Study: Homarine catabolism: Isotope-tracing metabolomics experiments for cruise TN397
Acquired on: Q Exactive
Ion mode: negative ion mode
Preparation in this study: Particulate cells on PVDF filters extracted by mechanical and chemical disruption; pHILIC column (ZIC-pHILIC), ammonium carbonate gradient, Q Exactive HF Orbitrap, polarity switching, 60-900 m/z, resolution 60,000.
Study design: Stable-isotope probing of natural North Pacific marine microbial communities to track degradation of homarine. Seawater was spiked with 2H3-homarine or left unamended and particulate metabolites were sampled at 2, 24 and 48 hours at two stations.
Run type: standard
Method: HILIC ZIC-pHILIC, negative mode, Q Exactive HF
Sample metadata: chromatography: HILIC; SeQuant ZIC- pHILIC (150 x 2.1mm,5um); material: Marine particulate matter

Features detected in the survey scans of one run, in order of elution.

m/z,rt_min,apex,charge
216.1239,8.94,3.4e5,-
260.1142,8.94,1.9e5,-
171.1383,8.94,5.6e4,-
188.0929,8.94,5.2e4,-
201.1003,8.97,7.2e4,-
257.9391,8.97,5.5e4,-
145.0973,8.97,4.4e4,-
361.0744,8.99,1.5e5,-
202.0728,8.99,6.6e4,-
101.0345,8.99,6.4e4,-
123.0666,8.99,5.2e4,-
191.0933,8.99,4.2e4,-
184.0624,8.99,3.5e4,-
61.0029,9.00,1.4e5,-
209.0904,9.02,7.7e4,-
174.0776,9.02,5.4e4,-
95.0603,9.02,5.1e4,-
95.0279,9.02,4.5e4,-
398.1969,9.02,3.3e4,-
94.9623,9.03,3.5e4,-
61.0271,9.05,9.1e4,-
211.9120,9.05,5.6e4,-
137.0459,9.05,5.1e4,-
164.0822,9.05,5.0e4,-
178.0615,9.05,4.5e4,-
123.9912,9.05,4.3e4,-
201.0776,9.05,3.7e4,-
284.2678,9.06,6.1e4,-
160.0620,9.06,5.9e4,-
214.0812,9.08,9.2e4,-
185.0826,9.08,6.9e4,-
210.0784,9.08,6.7e4,-
94.0035,9.08,6.3e4,-
139.0504,9.08,6.2e4,-
115.0026,9.08,5.6e4,-
72.0160,9.08,5.4e4,-
68.0242,9.08,4.9e4,-
183.0670,9.08,3.6e4,-
80.0107,9.09,5.7e4,-
100.0029,9.09,5.5e4,-
